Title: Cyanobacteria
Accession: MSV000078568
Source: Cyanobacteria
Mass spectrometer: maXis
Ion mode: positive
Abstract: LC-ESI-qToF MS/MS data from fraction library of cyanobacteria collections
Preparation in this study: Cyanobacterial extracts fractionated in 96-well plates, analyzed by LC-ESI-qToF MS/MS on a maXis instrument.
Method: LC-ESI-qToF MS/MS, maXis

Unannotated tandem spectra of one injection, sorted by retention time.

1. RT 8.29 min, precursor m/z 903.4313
90.9858: 881
158.9634: 1878
186.0801: 900
226.9505: 9999
235.0949: 783
243.1477: 1056
334.1426: 920
339.2180: 842
361.2549: 1076
362.9296: 2212
406.3333: 939
425.1385: 803
430.9169: 2583
465.2133: 998
494.5757: 842
498.9024: 1056
512.3312: 881
532.8790: 822
566.8830: 1918
568.8896: 822
634.8771: 1839
656.8484: 803
702.8589: 1272
703.8563: 1056
770.8615: 1291
899.5979: 900
901.5315: 1017
903.4221: 6772

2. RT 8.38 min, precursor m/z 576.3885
163.1466: 1244
226.9511: 1853
251.0396: 1122
256.2689: 1073
276.2350: 1219
371.1617: 2829
379.9248: 1073
420.2452: 1098
439.1450: 1414
476.2967: 1317
480.4965: 1439
502.4852: 1366
507.1231: 1293
507.3256: 1463
520.3560: 1878
521.3610: 1585
530.5203: 1073
540.3704: 1073
551.7018: 1195
552.6931: 1414
554.6785: 1171
562.8633: 1147
573.3312: 1122
573.3983: 2781
573.4597: 2171
574.4949: 1147
574.8856: 1147
576.3826: 9999

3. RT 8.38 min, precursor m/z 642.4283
90.9763: 1028
158.9596: 948
175.1642: 870
186.1262: 948
226.9528: 1798
255.2283: 870
283.2748: 870
355.1797: 889
378.8086: 889
421.2820: 830
430.9114: 1423
570.8799: 969
576.8865: 1028
605.3966: 1067
606.3957: 2629
606.9020: 969
611.4193: 948
639.2046: 870
639.3354: 830
639.4146: 1501
639.4798: 1522
640.0855: 870
640.3623: 1028
640.4444: 9999
640.5419: 870
640.5812: 810
640.7753: 810
642.4249: 9804

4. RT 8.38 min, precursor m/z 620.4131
117.0920: 950
132.9808: 856
139.0259: 970
158.9638: 1236
226.9494: 1141
244.1634: 1141
263.1218: 856
311.2932: 1463
333.3136: 1160
334.2262: 912
340.3502: 817
352.8022: 875
362.9209: 856
407.1077: 970
420.7921: 931
492.5450: 1293
519.2584: 837
535.8182: 950
584.8721: 856
596.3870: 875
598.0404: 856
617.4165: 1350
617.4554: 1008
617.5057: 2015
617.8575: 837
617.9219: 912
618.5042: 2319
620.4094: 9999

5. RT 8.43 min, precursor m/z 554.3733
158.9656: 922
160.9707: 901
177.1028: 922
226.9511: 1086
282.3162: 1127
284.3173: 984
318.2296: 901
343.2175: 922
352.8323: 984
430.9171: 922
447.9000: 881
465.5225: 1086
485.3553: 1004
488.8425: 1045
489.4235: 1168
492.5453: 1476
492.6021: 942
497.2772: 4365
498.2778: 1742
511.3545: 1086
518.8562: 1086
538.6876: 1066
541.7865: 1004
551.3675: 1291
551.4451: 1168
551.8284: 984
552.3803: 2069
554.3687: 9999

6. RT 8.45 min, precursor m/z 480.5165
102.0872: 395
116.1059: 367
158.1481: 424
228.2355: 442
239.2572: 386
241.0891: 358
255.2861: 489
256.2646: 678
257.2679: 697
276.1563: 433
284.2909: 424
296.1317: 395
320.1214: 433
324.9604: 508
326.3394: 480
340.3589: 405
343.1517: 405
355.4093: 386
375.2045: 386
399.2054: 452
413.2224: 386
427.2427: 489
439.9345: 395
456.3931: 508
476.8187: 452
478.4322: 424
478.8240: 405
480.5157: 9999

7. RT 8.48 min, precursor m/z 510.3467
91.9775: 654
135.0010: 701
226.9545: 1059
238.9090: 623
239.9651: 638
251.9643: 795
252.8717: 732
258.2766: 748
284.2950: 669
306.8908: 1262
320.0045: 685
329.2354: 608
336.3287: 608
371.1902: 701
372.1532: 701
397.8499: 732
470.9781: 608
473.3997: 763
474.3181: 732
475.3118: 716
499.3521: 1371
499.8413: 701
499.8770: 654
507.5543: 732
508.1911: 638
508.3147: 1293
508.5799: 9999
510.3457: 4953

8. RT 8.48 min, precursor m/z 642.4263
158.9657: 638
270.2451: 1044
283.2697: 779
298.2726: 638
326.3100: 779
336.9348: 934
430.9142: 763
439.1596: 654
479.8338: 638
544.5736: 654
576.4909: 2976
577.4867: 1262
578.5129: 950
578.8240: 826
606.3919: 716
606.8967: 1293
607.8768: 685
608.9026: 903
611.4203: 1152
611.9165: 857
612.3941: 872
620.0608: 841
638.4704: 950
639.4119: 1636
639.9185: 841
640.3272: 701
640.4406: 7011
642.4199: 9999

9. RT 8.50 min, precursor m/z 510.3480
144.0756: 687
158.9636: 827
184.8900: 623
185.1201: 547
185.8871: 534
226.9528: 649
270.3121: 547
304.9794: 547
318.0088: 534
319.8070: 776
320.0027: 547
359.9430: 560
371.1705: 509
372.1617: 521
378.8816: 623
389.2001: 547
435.4075: 751
439.1512: 738
443.3034: 611
469.3241: 725
474.8028: 674
490.4619: 521
495.5032: 521
507.4010: 687
507.5714: 623
508.1319: 547
508.5815: 9999
510.3423: 7441

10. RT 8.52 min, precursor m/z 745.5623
130.0005: 228
158.9624: 440
206.0865: 288
226.9537: 651
248.7899: 293
341.8872: 277
362.9292: 424
387.2747: 364
393.2938: 233
409.1494: 228
437.1950: 244
472.9209: 244
474.9113: 299
507.1950: 244
507.4684: 239
576.5752: 266
632.1046: 266
673.4086: 233
706.3083: 288
708.9547: 478
709.3884: 570
709.4760: 255
719.2343: 282
742.4922: 337
743.7521: 239
743.8195: 331
743.9769: 309
745.5578: 9999

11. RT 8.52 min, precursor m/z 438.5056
184.9036: 409
214.2534: 418
228.7638: 401
242.2762: 426
243.2870: 359
247.0947: 292
269.0781: 309
302.1745: 401
321.8494: 351
369.0687: 418
370.2778: 409
370.8217: 292
371.1604: 1194
372.1757: 301
377.1986: 351
396.3463: 384
402.7624: 359
436.3886: 342
436.4879: 409
438.5028: 9999

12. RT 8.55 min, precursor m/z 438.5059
134.0197: 605
214.2531: 763
215.2562: 526
226.9522: 592
243.9421: 566
252.8837: 474
258.2632: 605
371.1571: 447
371.1854: 1000
372.1714: 961
401.1382: 553
436.7536: 566
438.5019: 9999

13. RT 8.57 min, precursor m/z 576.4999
118.9269: 143
136.0685: 146
222.1421: 136
226.9488: 272
254.1476: 136
270.2412: 1339
271.2437: 287
276.1778: 175
298.2713: 2614
299.2730: 319
326.3041: 1492
327.3044: 422
336.2581: 124
354.3336: 1265
355.3435: 348
439.1466: 249
491.3735: 126
507.1233: 237
507.2968: 131
532.8631: 143
540.3472: 143
550.2517: 126
566.8767: 126
573.3427: 143
573.4140: 220
573.6088: 146
574.6927: 133
576.4960: 9999

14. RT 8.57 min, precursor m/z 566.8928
83.0063: 902
135.0051: 718
151.0366: 1086
158.9635: 8730
185.1495: 755
226.9500: 9999
245.9162: 755
254.2745: 994
284.3000: 847
294.9417: 2651
339.3743: 792
360.9131: 847
362.9257: 7328
420.8966: 737
430.9098: 7382
430.9915: 773
476.3076: 1086
498.8945: 902
499.3902: 902
524.3942: 737
529.2998: 829
532.3693: 1400
532.8519: 921
533.3501: 810
545.6355: 810
563.3594: 902
565.1409: 829
565.3486: 1197

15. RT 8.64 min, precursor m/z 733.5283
158.9663: 1532
213.0206: 969
226.9526: 8061
243.9504: 1058
294.9375: 1329
362.9229: 2612
388.8401: 1036
430.9180: 2973
494.5664: 2230
527.4362: 991
528.9271: 1058
566.8793: 3266
580.3721: 1171
595.4502: 1103
629.3924: 1171
634.8785: 1373
645.5725: 1351
671.5629: 1014
699.4832: 1081
699.9938: 1261
702.8748: 1780
715.4892: 1171
729.5806: 991
730.4844: 3874
731.5425: 1239
731.6035: 1532
731.9846: 1036
733.5240: 9999

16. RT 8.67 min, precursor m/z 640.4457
158.9650: 2678
223.1412: 2276
226.9495: 6205
227.9468: 1875
229.2887: 1830
264.8977: 1964
322.3079: 2009
326.2918: 1786
329.2399: 2142
410.9604: 2142
425.0370: 2634
425.1970: 1741
432.9257: 1875
543.4100: 1875
554.8582: 1786
576.4988: 3303
593.5829: 1964
597.3269: 2009
605.8391: 2365
606.3962: 4152
606.8979: 6205
615.0726: 2053
615.7094: 1741
633.4286: 2232
637.3984: 2142
638.4368: 2187
638.6089: 2411
640.4483: 9999

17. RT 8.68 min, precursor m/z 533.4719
158.9633: 4634
167.0669: 1325
185.1344: 1357
226.9514: 9999
227.0913: 1523
227.9528: 1424
250.8826: 1589
256.2792: 1325
282.2781: 1325
284.2907: 2649
285.2985: 1325
310.3421: 1490
312.3294: 1688
322.9584: 1424
329.1099: 1357
329.2507: 1987
336.8115: 1456
355.3419: 1523
362.9257: 2085
369.1505: 1291
404.3151: 1325
430.9116: 1258
495.3636: 1490
498.3178: 1622
506.5564: 1490
530.5239: 3278
531.3873: 2451
533.4692: 1556

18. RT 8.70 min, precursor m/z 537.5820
157.0937: 1562
158.9675: 1822
200.9545: 2083
216.9247: 1970
226.9518: 2603
264.9235: 1562
269.9644: 1599
282.3314: 1562
284.2910: 2083
284.3513: 1822
325.3228: 1524
336.9262: 1562
340.3595: 1673
364.3371: 1822
387.0806: 1673
388.8562: 1859
404.9171: 1710
490.9663: 1673
494.5231: 2045
518.5851: 1822
524.8531: 1710
534.4852: 2565
534.5513: 1599
534.8400: 1748
535.3540: 1822
535.4017: 2714
535.4921: 2379
537.5798: 9999

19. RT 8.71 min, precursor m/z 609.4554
158.9657: 762
186.1294: 486
244.1639: 486
268.3060: 440
282.3220: 871
322.2184: 459
336.9305: 871
337.3228: 477
341.2105: 1220
342.2143: 532
404.9126: 991
408.9657: 477
439.1501: 890
497.2835: 523
530.0219: 523
544.3983: 486
576.3907: 1276
576.8981: 532
577.3941: 560
587.0844: 477
590.3967: 514
606.3912: 1780
606.6508: 642
606.8999: 826
607.5329: 743
607.7440: 596
607.8930: 1193
609.4537: 9999

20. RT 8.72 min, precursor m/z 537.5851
130.0055: 1631
158.9645: 1889
159.9701: 2362
195.1464: 1718
200.9686: 1631
230.9247: 2104
253.1602: 2189
266.9517: 1631
271.3230: 2276
320.8766: 1631
326.3430: 2104
331.8518: 1631
340.3594: 1975
352.8030: 1631
361.0816: 1803
399.1298: 2147
415.0569: 1718
430.9237: 1718
434.4339: 1631
437.1591: 1803
494.5664: 1803
497.3895: 2147
520.5784: 2748
534.3510: 2189
534.4791: 3822
535.3282: 1760
535.5571: 3692
537.5809: 9999

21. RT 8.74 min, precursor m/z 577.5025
122.0427: 3282
159.0039: 6195
171.8974: 3209
217.7919: 3209
270.3089: 8206
271.3085: 3282
298.3450: 9999
306.9586: 3433
326.3837: 7463
327.3886: 2983
354.4223: 5894
376.3082: 3955
439.2585: 9552
442.9730: 3433
492.6649: 3282
493.6662: 3433
507.2589: 3059
511.4091: 3581
536.7036: 6044
557.8203: 3209
558.8126: 3134
574.0358: 3656
574.4907: 3506
574.6353: 4028
575.0615: 3282
575.4958: 5894
575.5873: 3209
575.6411: 4028

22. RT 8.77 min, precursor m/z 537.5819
91.0227: 8493
162.0510: 6604
201.0049: 5851
219.2272: 8872
227.0070: 9440
247.9555: 7362
295.2022: 7172
303.9203: 9818
326.8947: 7362
337.0099: 6604
338.2619: 7740
391.2986: 7551
453.8936: 7740
495.6518: 8115
516.0410: 8682
524.5438: 6983
534.5866: 6983
534.7393: 7551
535.4769: 9629
535.5283: 9999
535.6041: 6415
535.7430: 9250

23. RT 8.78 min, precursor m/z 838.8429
71.8869: 629
159.0067: 1166
227.0080: 9999
228.0124: 865
282.0688: 708
295.0116: 1061
341.4120: 695
349.2675: 655
363.0180: 4023
389.3705: 786
422.9594: 642
431.0205: 4455
432.0315: 1350
484.0101: 629
499.0258: 1311
567.0246: 5478
568.0272: 1127
569.0488: 695
635.0344: 3747
635.8130: 721
636.0165: 957
637.0280: 931
667.4825: 760
703.0340: 4614
704.0352: 1114
771.0423: 2583
772.1061: 642
835.8636: 668

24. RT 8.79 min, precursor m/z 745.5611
165.8260: 3868
227.0078: 7358
298.9844: 3962
352.9822: 4905
353.9323: 3962
363.0058: 3868
410.3862: 4245
431.0488: 4811
473.0120: 4151
572.3281: 3868
609.0247: 3962
625.5917: 3773
627.6543: 3773
646.1069: 4622
646.6432: 4056
665.0938: 5094
677.6193: 6694
678.7301: 3962
681.6924: 4056
693.5142: 4056
701.2809: 4528
703.0477: 3773
709.1434: 3868
709.5612: 8678
709.6329: 5282
710.1526: 8392
721.6601: 4811
743.7618: 9999

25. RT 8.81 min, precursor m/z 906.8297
146.1562: 543
159.0021: 1087
227.0069: 9999
228.0089: 750
295.0121: 989
363.0153: 3086
431.0195: 3381
494.6762: 619
499.0200: 1000
567.0276: 2336
569.0399: 761
584.6250: 565
635.0330: 2141
703.0397: 2228
771.0464: 3000
773.0452: 630
809.7599: 619
825.7314: 1337
826.7338: 1108
827.7579: 782
839.0527: 782
844.1561: 554
853.7400: 815
885.7783: 2510
886.7713: 1054
903.7855: 5000
904.2274: 565
904.7921: 1999

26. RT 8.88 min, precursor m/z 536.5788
114.1473: 2639
200.0190: 3750
219.0240: 2916
227.0572: 6458
264.2536: 2708
265.0599: 3472
265.2382: 3680
364.1049: 2847
408.6623: 2569
422.1427: 4375
435.0776: 3055
441.5283: 3402
446.7466: 3333
466.5367: 3611
475.5481: 2639
478.1821: 3055
494.7694: 3194
505.0747: 5138
514.7607: 3819
530.6147: 3125
533.1222: 5138
533.6179: 9999
534.1004: 2708
534.6042: 7222
534.7014: 3055
534.7379: 2778
534.7794: 2916
534.8203: 2708

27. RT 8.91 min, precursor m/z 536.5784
108.8865: 3810
117.1527: 5047
201.0496: 4763
227.0635: 3906
228.0560: 3431
284.3534: 3431
300.8756: 5239
332.2577: 4668
335.3488: 3523
337.0845: 5621
361.8792: 3523
363.0995: 4477
445.4270: 4001
466.5372: 4381
491.6694: 4285
492.7969: 6861
495.7737: 3810
497.6502: 4955
504.5610: 3619
510.5970: 3619
519.7500: 3810
521.8441: 3810
533.5798: 3523
533.6138: 4193
534.0948: 8098
534.1227: 8475
534.5962: 9999
534.8324: 4572

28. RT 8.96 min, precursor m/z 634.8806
159.0396: 6586
161.0483: 858
175.0170: 788
195.9222: 928
198.7800: 1120
208.1430: 806
227.0606: 9999
229.0643: 963
286.2533: 806
321.0132: 735
363.1024: 9228
365.1024: 928
431.1234: 5375
432.1284: 1647
459.3473: 771
494.7689: 788
499.1424: 1401
500.1539: 735
567.1716: 945
569.5983: 771
576.6803: 823
589.8924: 753
592.6706: 806
598.6899: 1120
599.1885: 2661
602.8658: 893
616.0200: 928
632.7988: 823

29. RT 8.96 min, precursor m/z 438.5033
165.0974: 6232
227.0594: 9999
301.3630: 5456
371.3315: 5193
372.3406: 4936
399.4454: 5584
410.3268: 4936

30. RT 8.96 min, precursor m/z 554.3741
135.0685: 4269
159.0414: 5101
201.0600: 5101
227.0613: 6352
287.2844: 4788
295.0830: 4581
298.8148: 6458
313.3306: 4581
320.3359: 4687
353.0757: 7185
421.0969: 4581
432.5166: 4687
455.5405: 4374
479.7690: 5207
487.8553: 4581
497.5177: 4788
516.7600: 7290
517.7625: 3958
519.5848: 9999
521.6902: 5207
523.8519: 4269
532.9202: 5519
544.1399: 4687
551.6270: 4480
551.8187: 7603
551.8970: 5000
551.9776: 6246
552.2957: 4581

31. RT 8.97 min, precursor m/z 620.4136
146.1791: 4525
153.1035: 6423
211.2010: 5052
227.0606: 7578
228.0623: 4316
238.8185: 5474
273.8166: 4525
281.1173: 4316
320.0011: 4316
330.4031: 4525
434.5266: 4211
492.8138: 7686
500.8937: 4525
504.1594: 4420
543.9263: 5788
549.1334: 5370
554.6452: 6946
554.6886: 4316
561.7333: 4316
562.7527: 5052
584.6544: 4420
585.1594: 4525
585.6506: 5474
617.7208: 6842
617.8078: 7791
617.8598: 6842
618.7308: 9999
618.7901: 9162

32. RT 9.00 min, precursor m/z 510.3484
111.8728: 771
165.0052: 814
227.0627: 921
229.0732: 1070
239.0211: 878
243.0384: 814
244.0589: 878
263.2488: 856
349.3097: 1006
356.6952: 856
363.0998: 1734
373.0512: 964
393.3775: 1028
443.1367: 856
443.5180: 856
451.0913: 835
466.7191: 1157
467.7318: 856
469.5634: 856
475.5403: 900
476.0483: 878
491.7625: 1242
492.6545: 814
507.3671: 814
507.7049: 942
507.8126: 792
508.8268: 9999

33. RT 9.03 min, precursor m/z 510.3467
68.9953: 909
83.0883: 852
133.1459: 947
227.0579: 1459
257.2376: 1004
299.0625: 795
307.0386: 871
321.0376: 928
371.3379: 776
372.3553: 871
375.0989: 871
425.3349: 833
439.3832: 871
454.0125: 890
456.8798: 738
464.7608: 890
466.7189: 890
476.5290: 757
477.5212: 833
505.6524: 814
507.0633: 890
507.5808: 1534
508.5674: 776
508.8240: 9999

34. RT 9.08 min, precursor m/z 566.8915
76.9903: 591
92.0237: 655
116.9051: 815
146.1855: 655
158.9157: 719
159.0395: 3371
171.1413: 751
227.0608: 9999
228.0620: 703
229.0610: 751
258.1259: 591
293.1096: 782
295.0838: 1565
361.0656: 639
361.1110: 655
363.0123: 958
363.1017: 7363
365.1353: 975
431.1231: 3801
432.1355: 1134
499.1461: 623
520.8138: 1230
522.8267: 735
530.0745: 703
533.1190: 1054
563.6212: 1310
564.6281: 751
564.8876: 799

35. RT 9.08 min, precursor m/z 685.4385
136.1786: 3812
146.1933: 4948
214.2548: 4431
227.0608: 9999
235.2417: 4329
252.1864: 4431
321.0163: 5051
322.3979: 3915
363.1147: 4431
396.4348: 3812
405.4220: 4431
409.4478: 4739
409.9554: 3812
421.4441: 4123
431.1282: 4637
445.5279: 4021
503.9442: 5461
567.7209: 3812
592.1660: 4021
619.7349: 5051
620.7114: 4739
621.7136: 7316
629.9095: 4021
650.7369: 4637
651.8128: 4534
652.2347: 5256
682.9200: 8966
683.7498: 6803

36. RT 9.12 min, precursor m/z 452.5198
97.1220: 5734
133.1185: 7354
156.0877: 7645
179.0337: 6177
181.2348: 5438
188.0959: 7354
210.1562: 5881
227.0149: 7354
228.0061: 6763
233.1354: 7058
244.2377: 5734
250.9802: 6763
252.9368: 7206
268.9148: 6468
319.0628: 5295
335.4029: 7497
350.3495: 6911
352.8987: 8674
370.9152: 5734
372.3234: 5734
386.3354: 6468
413.1835: 8527
414.3616: 5438
419.3452: 5438
449.3888: 6029
449.4654: 6177
449.8039: 5586
450.3463: 9999

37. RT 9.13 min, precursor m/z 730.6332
159.0011: 522
227.0051: 715
239.2219: 371
288.3057: 357
290.3165: 344
384.3936: 351
431.0199: 1086
432.4377: 337
471.8954: 309
486.9025: 309
567.0154: 378
592.9724: 660
595.6220: 316
645.7383: 460
651.0972: 344
663.6140: 385
671.7289: 412
685.6002: 8046
686.4323: 323
686.6038: 9999
687.6108: 4687
688.6200: 1189
689.5998: 371
695.6032: 337
707.2996: 440
728.1665: 529
728.5710: 385
728.6879: 550

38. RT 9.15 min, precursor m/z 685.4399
685.4374: 9999

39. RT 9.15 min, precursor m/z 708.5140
158.9646: 1003
226.9525: 1992
242.9523: 813
264.2686: 1084
333.9572: 759
383.1395: 1070
430.9024: 867
439.2076: 4187
439.4956: 704
473.7420: 651
495.2638: 9999
496.2722: 2466
498.2678: 772
532.0342: 664
551.3276: 4633
552.3356: 2101
554.3568: 677
607.3889: 2195
608.3911: 989
633.6326: 651
642.9169: 745
656.9302: 840
663.4523: 6503
664.4593: 3672
673.4511: 718
682.7476: 718
706.5227: 759
708.5102: 8876

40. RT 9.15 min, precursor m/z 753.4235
94.0638: 710
164.8414: 1023
226.9503: 2854
262.1931: 858
294.9544: 1139
310.8324: 710
320.8599: 759
362.9332: 1155
401.8770: 676
417.8339: 693
430.9052: 809
493.3671: 842
685.3571: 1056
685.4337: 9999
685.5191: 759
686.4404: 4868
687.4377: 1699
709.3857: 3332
710.3883: 1964
711.3767: 4174
712.3837: 940
726.6514: 842
732.1387: 726
749.7538: 710
751.4221: 726
751.4756: 759
751.5178: 940
753.4232: 2030

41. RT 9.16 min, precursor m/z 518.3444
158.9622: 6116
197.0829: 3802
226.9509: 9999
227.9583: 4132
243.9397: 3885
252.8844: 3223
294.9441: 2974
342.3848: 4132
362.9299: 3721
379.2466: 5124
407.1682: 2974
430.9219: 2644
442.3329: 3142
463.5367: 3223
474.3659: 3142
483.3144: 4629
506.6807: 4380
515.3595: 6284
515.5253: 3142
516.3566: 6614
516.4446: 3307
516.5131: 9750

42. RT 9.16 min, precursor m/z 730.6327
158.9664: 504
219.1398: 126
226.9513: 525
310.9306: 134
408.2402: 134
430.9143: 365
524.8294: 197
566.8821: 139
630.5557: 126
664.9470: 142
685.2736: 129
685.4359: 7529
685.7137: 139
686.4395: 9999
687.4440: 4126
687.5867: 176
688.4438: 1034
689.4542: 381
689.7527: 150
690.3727: 131
699.0270: 134
699.4985: 142
703.4536: 186
704.4434: 150
727.4893: 341
728.0052: 207
728.4884: 168
730.6375: 341

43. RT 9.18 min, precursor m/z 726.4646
685.4383: 9999
686.4412: 3982
687.4449: 1048
688.4451: 237

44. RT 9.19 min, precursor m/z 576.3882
226.9514: 1004
254.1418: 696
256.0933: 562
262.0573: 964
270.2432: 602
282.2735: 589
298.2816: 1017
310.9229: 589
363.9333: 602
371.1599: 629
373.1705: 602
404.9097: 629
436.9744: 549
439.1508: 589
475.3579: 629
507.1402: 870
510.1750: 643
512.8574: 830
540.3536: 1124
540.8714: 683
541.3572: 910
557.0282: 763
573.3422: 696
573.4025: 1285
573.6973: 589
574.0071: 709
574.4590: 562
576.3858: 9999

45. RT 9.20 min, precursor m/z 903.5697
140.9706: 1000
158.9666: 1087
226.9513: 9999
228.9504: 935
241.1758: 3108
245.1871: 935
265.9665: 913
304.1911: 978
352.8989: 913
362.9333: 1500
427.8583: 1000
430.9138: 2347
438.5149: 935
442.8427: 913
498.8959: 1152
515.2487: 913
520.2385: 1413
566.8865: 1999
574.2122: 978
634.8699: 2304
687.4547: 978
702.8564: 4565
770.8508: 4065
816.0867: 1022
838.5809: 1000
839.8376: 956
900.7488: 1152
901.6113: 1108

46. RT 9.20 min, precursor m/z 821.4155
122.0111: 857
146.1155: 980
156.9485: 837
157.0816: 1041
158.0974: 939
161.1067: 3164
162.1034: 918
192.8396: 1183
226.9530: 1959
243.9392: 959
250.0407: 857
265.9600: 1183
362.9190: 1346
389.2590: 898
401.0668: 857
431.9183: 1204
446.2958: 939
489.3286: 1816
650.8392: 1041
685.4307: 9999
686.4356: 9491
686.5472: 1061
687.4365: 3918
687.9609: 898
730.5012: 1061
752.5010: 1020
786.5591: 878
817.6337: 1204

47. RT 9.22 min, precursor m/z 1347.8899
158.9615: 475
226.9524: 754
258.1349: 493
327.8923: 428
337.1636: 391
362.9294: 604
387.2427: 446
449.3184: 446
566.8829: 669
684.4668: 428
685.4350: 9999
686.4337: 4492
687.4421: 1144
694.7510: 428
726.4529: 558
727.4586: 381
838.8361: 577
974.7927: 381
1016.8364: 409
1019.7639: 391
1039.9116: 381
1045.8174: 456
1093.3234: 577
1116.5011: 391
1129.3912: 391
1311.9714: 428
1324.2101: 446
1347.8755: 1051

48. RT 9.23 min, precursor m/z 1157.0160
77.0559: 846
158.9646: 759
226.9504: 6454
242.9316: 952
243.9417: 741
362.9433: 917
430.9159: 1199
478.3684: 934
481.4810: 776
490.5402: 741
492.2429: 811
494.5640: 9999
495.0172: 723
495.5682: 5112
498.9028: 1235
629.9635: 741
685.4277: 1005
685.5137: 741
686.4340: 1252
686.5196: 934
701.4073: 846
714.8204: 723
783.1677: 900
1017.3378: 846
1019.7560: 1217
1060.7166: 723
1089.7909: 846
1157.0088: 1551

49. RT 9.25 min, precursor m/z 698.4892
118.0390: 1071
158.9642: 1880
218.9214: 827
221.9172: 789
226.9499: 9999
269.7215: 921
294.9417: 883
312.2929: 846
333.2841: 808
362.9268: 2481
430.9153: 6728
446.3884: 865
498.8958: 1786
500.9400: 808
530.5149: 846
534.8735: 921
566.8894: 4755
567.8828: 1203
598.3997: 902
656.4240: 808
663.9607: 921
664.4536: 921
664.9410: 1034
665.4326: 827
665.9312: 902
673.4601: 846
694.5113: 827
698.4922: 4755

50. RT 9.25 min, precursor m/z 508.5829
133.0931: 1166
226.9496: 1009
227.9608: 1076
233.1258: 1166
239.9308: 829
254.2829: 2512
259.2910: 1278
264.2672: 919
277.1847: 1188
288.1480: 852
322.2172: 785
341.0046: 785
362.8824: 785
371.1617: 1256
376.9512: 942
439.1490: 2444
440.1566: 919
466.4872: 986
466.7503: 1009
474.3216: 1144
474.4603: 1054
492.5506: 942
493.4721: 785
505.3226: 1121
505.4396: 986
506.4781: 1121
506.5808: 807
508.5775: 9999

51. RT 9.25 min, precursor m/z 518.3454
158.9579: 3010
178.0013: 1936
221.1175: 2580
226.9531: 3654
242.9270: 1882
270.3097: 1774
311.9238: 3332
341.0157: 1882
385.1787: 2151
407.0228: 2258
412.1253: 1882
415.2621: 2043
451.1773: 1990
458.1318: 2097
473.8146: 2097
475.4011: 2097
477.4167: 1882
488.3268: 2365
499.2979: 2151
501.8445: 1990
503.5400: 2204
515.3594: 8012
515.4297: 1612
516.3489: 9999
516.4394: 2312
516.5143: 3171
